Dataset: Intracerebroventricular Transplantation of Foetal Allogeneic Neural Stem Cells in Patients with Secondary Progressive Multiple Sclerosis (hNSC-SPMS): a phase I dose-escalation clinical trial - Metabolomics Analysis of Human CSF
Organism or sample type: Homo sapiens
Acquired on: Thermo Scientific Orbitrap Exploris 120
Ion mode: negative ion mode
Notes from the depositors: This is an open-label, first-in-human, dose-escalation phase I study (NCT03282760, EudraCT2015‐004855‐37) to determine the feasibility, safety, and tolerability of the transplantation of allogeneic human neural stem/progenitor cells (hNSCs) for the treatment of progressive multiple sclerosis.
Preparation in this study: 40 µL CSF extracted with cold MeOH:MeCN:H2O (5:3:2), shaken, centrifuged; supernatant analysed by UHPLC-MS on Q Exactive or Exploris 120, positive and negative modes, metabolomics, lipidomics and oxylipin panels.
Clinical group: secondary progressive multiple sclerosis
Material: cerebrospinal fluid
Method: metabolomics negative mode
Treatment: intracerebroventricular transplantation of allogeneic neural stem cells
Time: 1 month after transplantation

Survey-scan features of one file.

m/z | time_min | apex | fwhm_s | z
211.0950 | 2.07 | 6.8e4 | 2 | -
237.1496 | 2.07 | 1.1e6 | 2 | 1
305.0671 | 2.07 | 8.8e5 | 2 | -
237.0440 | 2.07 | 8.3e5 | 1 | -
341.0437 | 2.07 | 5.5e5 | 1 | -
189.0921 | 2.07 | 4.4e5 | 1 | -
247.8430 | 2.07 | 3.7e5 | 4 | -
245.8450 | 2.07 | 3.2e5 | 6 | -
177.0921 | 2.07 | 2.7e5 | 3 | -
155.0017 | 2.07 | 2.2e5 | 18 | -
281.2486 | 2.07 | 1.4e5 | 8 | -
427.1821 | 2.07 | 1.1e5 | 4 | -
261.9847 | 2.07 | 1.0e5 | 1 | -
393.1044 | 2.07 | 9.8e4 | 2 | -
857.6753 | 2.07 | 8.8e4 | 7 | -
135.8948 | 2.07 | 8.6e4 | 3 | -
527.2534 | 2.07 | 8.2e4 | 4 | -
412.9560 | 2.07 | 8.0e4 | 1 | -
405.2860 | 2.07 | 6.6e4 | 3 | -
374.0440 | 2.08 | 9.0e5 | 1 | -
213.1496 | 2.08 | 8.2e5 | 1 | 1
357.0138 | 2.08 | 7.8e5 | 2 | -
378.0532 | 2.08 | 7.5e5 | 2 | -
671.0999 | 2.08 | 6.5e5 | 4 | 1
271.1915 | 2.08 | 6.5e5 | 1 | -
379.0502 | 2.08 | 5.5e5 | 2 | -
417.3222 | 2.08 | 5.1e5 | 11 | -
167.8367 | 2.08 | 4.3e5 | 2 | -
215.0513 | 2.08 | 2.9e5 | 1 | -
390.2948 | 2.08 | 2.9e5 | 10 | -
343.0525 | 2.08 | 2.9e5 | 1 | -
871.6909 | 2.08 | 2.6e5 | 5 | 1
256.0541 | 2.08 | 2.4e5 | 2 | -
380.0499 | 2.08 | 2.3e5 | 2 | -
894.1561 | 2.08 | 2.3e5 | 3 | 1
429.0505 | 2.08 | 2.1e5 | 2 | -
381.1955 | 2.08 | 2.0e5 | 1 | -
803.1057 | 2.08 | 1.8e5 | 2 | -
598.0996 | 2.08 | 1.7e5 | 3 | -
846.6222 | 2.08 | 1.7e5 | 2 | 1
444.1420 | 2.08 | 1.6e5 | 8 | -
433.0119 | 2.08 | 1.6e5 | 2 | -
593.1224 | 2.08 | 1.4e5 | 13 | -
155.1078 | 2.08 | 1.4e5 | 4 | -
745.1179 | 2.08 | 1.3e5 | 2 | -
469.2915 | 2.08 | 1.3e5 | 3 | -
686.1520 | 2.08 | 1.2e5 | 2 | -
359.0107 | 2.08 | 1.2e5 | 2 | -
283.1916 | 2.08 | 1.1e5 | 4 | -
820.6072 | 2.08 | 1.1e5 | 3 | -
164.9286 | 2.08 | 1.1e5 | 2 | -
501.1107 | 2.08 | 9.6e4 | 3 | -
422.1504 | 2.08 | 8.3e4 | 3 | -
251.1652 | 2.08 | 7.3e4 | 2 | -
799.1246 | 2.08 | 6.6e4 | 2 | -
301.0057 | 2.08 | 6.8e5 | 1 | -
92.9280 | 2.08 | 2.7e5 | 5 | -
362.0619 | 2.08 | 2.3e5 | 1 | -
93.0207 | 2.08 | 1.8e5 | 34 | -
363.0601 | 2.08 | 1.7e5 | 1 | -
483.3004 | 2.08 | 1.6e5 | 1 | -
405.3043 | 2.08 | 1.6e5 | 5 | -
249.8407 | 2.08 | 1.5e5 | 2 | -
302.0052 | 2.08 | 1.4e5 | 1 | -
65.0145 | 2.08 | 1.4e5 | 7 | -
118.9269 | 2.08 | 1.3e5 | 15 | -
818.5913 | 2.08 | 1.3e5 | 5 | -
282.9952 | 2.08 | 1.2e5 | 2 | -
112.9225 | 2.08 | 1.1e5 | 5 | -
744.1400 | 2.08 | 1.0e5 | 5 | -
469.2928 | 2.08 | 8.5e4 | 2 | -
121.9441 | 2.08 | 8.5e4 | 5 | -
444.1981 | 2.08 | 7.9e4 | 6 | -
219.1027 | 2.08 | 7.9e4 | 4 | -
375.0788 | 2.09 | 4.1e5 | 1 | -
306.1968 | 2.09 | 3.5e5 | 6 | 1
357.2282 | 2.09 | 2.7e5 | 2 | -
465.3073 | 2.09 | 1.6e5 | 5 | -
171.8319 | 2.09 | 1.5e5 | 5 | -
361.2780 | 2.09 | 1.4e5 | 4 | -
459.1368 | 2.09 | 8.6e4 | 4 | -
805.1035 | 2.09 | 8.4e4 | 2 | -
511.3588 | 2.09 | 8.2e4 | 5 | -
409.2621 | 2.09 | 7.2e4 | 2 | -
83.0251 | 2.09 | 6.5e4 | 2 | -
169.8336 | 2.09 | 3.1e5 | 5 | -
917.4785 | 2.09 | 2.6e5 | 1 | 1
119.9470 | 2.09 | 2.5e5 | 6 | -
509.3618 | 2.09 | 2.4e5 | 4 | -
205.0870 | 2.09 | 2.0e5 | 1 | -
525.2013 | 2.09 | 1.9e5 | 2 | -
211.1272 | 2.09 | 1.1e5 | 5 | -
445.1382 | 2.09 | 9.7e4 | 7 | -
519.1576 | 2.09 | 8.3e4 | 2 | -
587.3393 | 2.09 | 6.9e4 | 2 | -
721.1280 | 2.09 | 6.9e4 | 2 | -
391.3149 | 2.10 | 1.2e6 | 5 | 1
389.2920 | 2.10 | 1.1e6 | 9 | -
391.0737 | 2.10 | 7.0e5 | 2 | -
306.2012 | 2.10 | 6.6e5 | 6 | -
421.1483 | 2.10 | 4.9e5 | 5 | -
519.3907 | 2.10 | 4.9e5 | 4 | 1
417.3406 | 2.10 | 4.4e5 | 5 | 1
403.2886 | 2.10 | 3.5e5 | 6 | 1
392.3094 | 2.10 | 3.5e5 | 4 | -
136.8917 | 2.10 | 1.8e5 | 4 | -
357.2465 | 2.10 | 1.4e5 | 5 | -
533.3518 | 2.10 | 9.2e4 | 6 | -
474.4061 | 2.10 | 8.8e4 | 2 | -
287.2228 | 2.10 | 8.4e4 | 1 | -
745.1374 | 2.10 | 8.0e4 | 7 | -
157.1234 | 2.10 | 9.6e5 | 1 | -
341.1740 | 2.10 | 7.8e5 | 6 | 1
445.2389 | 2.10 | 5.2e5 | 5 | -
470.2612 | 2.10 | 5.0e5 | 4 | -
597.0987 | 2.10 | 3.6e5 | 4 | -
534.4094 | 2.10 | 3.5e5 | 3 | -
366.1635 | 2.10 | 2.7e5 | 6 | -
454.2741 | 2.10 | 2.0e5 | 5 | -
420.1524 | 2.10 | 1.9e5 | 5 | -
467.2322 | 2.10 | 1.9e5 | 4 | -
193.0870 | 2.10 | 1.5e5 | 1 | -
347.0939 | 2.10 | 1.3e5 | 5 | -
417.2680 | 2.10 | 1.2e5 | 1 | -
549.2898 | 2.10 | 7.6e4 | 7 | -
301.0060 | 2.11 | 1.2e6 | 2 | -
78.9189 | 2.11 | 8.3e5 | 24 | -
383.1569 | 2.11 | 6.0e5 | 2 | -
134.8661 | 2.11 | 9.8e5 | 2 | -
206.9969 | 2.11 | 9.5e5 | 2 | -
93.0190 | 2.11 | 8.6e5 | 2 | -
120.0315 | 2.11 | 7.0e5 | 2 | -
443.1960 | 2.11 | 6.2e5 | 5 | -
379.2161 | 2.12 | 1.3e6 | 2 | -
443.1415 | 2.12 | 7.5e5 | 10 | -
335.1173 | 2.12 | 5.6e5 | 3 | -
134.8947 | 2.12 | 8.3e5 | 5 | -
286.0647 | 2.13 | 1.2e6 | 1 | -
167.0201 | 2.13 | 8.7e5 | 1 | -
151.0064 | 2.13 | 7.9e5 | 2 | -
150.0092 | 2.13 | 6.0e5 | 2 | -
595.1020 | 2.13 | 1.1e6 | 3 | 1
395.2441 | 2.13 | 8.3e5 | 1 | -
375.0419 | 2.13 | 4.5e5 | 2 | -
136.8630 | 2.13 | 4.5e5 | 1 | -
263.0597 | 2.14 | 1.1e6 | 1 | -
371.1381 | 2.14 | 5.5e5 | 6 | -
180.9568 | 2.14 | 3.1e5 | 2 | -
418.3438 | 2.14 | 2.4e5 | 1 | -
357.2466 | 2.14 | 2.2e5 | 5 | -
221.1214 | 2.14 | 9.9e5 | 8 | -
419.2834 | 2.14 | 2.5e5 | 7 | -
353.1996 | 2.14 | 2.4e5 | 1 | -
369.3010 | 2.14 | 1.7e5 | 1 | -
449.0434 | 2.14 | 1.3e6 | 1 | 1
169.1233 | 2.14 | 1.1e6 | 1 | 1
530.0495 | 2.14 | 6.8e5 | 1 | -
304.9642 | 2.14 | 6.3e5 | 1 | -
366.2175 | 2.14 | 5.3e5 | 2 | -
501.0514 | 2.14 | 3.8e5 | 2 | 1
528.0705 | 2.14 | 3.0e5 | 1 | -
672.1000 | 2.14 | 3.0e5 | 4 | -
156.9123 | 2.14 | 2.6e5 | 1 | -
329.2881 | 2.14 | 2.6e5 | 1 | -
412.9982 | 2.14 | 2.1e5 | 1 | -
465.0745 | 2.14 | 2.0e5 | 1 | -
241.2173 | 2.14 | 1.9e5 | 1 | -
514.0593 | 2.14 | 1.8e5 | 1 | -
259.1192 | 2.14 | 1.7e5 | 1 | -
247.8427 | 2.14 | 1.6e5 | 1 | -
404.2920 | 2.14 | 1.3e5 | 1 | -
255.1967 | 2.14 | 9.1e4 | 1 | -
411.0012 | 2.15 | 5.1e5 | 2 | -
431.3377 | 2.15 | 3.8e5 | 3 | -
313.2021 | 2.15 | 2.1e5 | 2 | -
743.1395 | 2.15 | 1.8e5 | 1 | -
520.3940 | 2.15 | 1.7e5 | 1 | -
282.9953 | 2.15 | 1.6e5 | 1 | -
467.2324 | 2.15 | 4.2e5 | 4 | -
521.1371 | 2.15 | 4.0e5 | 3 | -
421.3090 | 2.15 | 3.2e5 | 4 | -
408.2686 | 2.15 | 2.9e5 | 4 | -
161.9136 | 2.15 | 1.9e5 | 2 | -
146.9659 | 2.16 | 4.1e5 | 2 | -
409.1901 | 2.16 | 3.5e5 | 1 | -
495.2999 | 2.16 | 3.2e5 | 2 | -
507.0310 | 2.16 | 1.8e5 | 2 | -
277.0333 | 2.16 | 9.6e5 | 1 | -
461.1161 | 2.16 | 7.4e5 | 8 | 1
168.0197 | 2.16 | 5.1e5 | 2 | -
119.9470 | 2.16 | 3.6e5 | 3 | -
276.0359 | 2.16 | 2.9e5 | 1 | -
225.7959 | 2.16 | 2.8e5 | 3 | -
207.1391 | 2.17 | 4.7e5 | 1 | -
399.1867 | 2.17 | 4.6e5 | 1 | -
896.1545 | 2.17 | 2.4e5 | 7 | 1
115.0401 | 2.17 | 1.9e5 | 3 | -
149.0608 | 2.17 | 1.9e5 | 7 | -
527.2531 | 2.17 | 1.8e5 | 3 | -
121.0295 | 2.17 | 1.7e5 | 3 | -
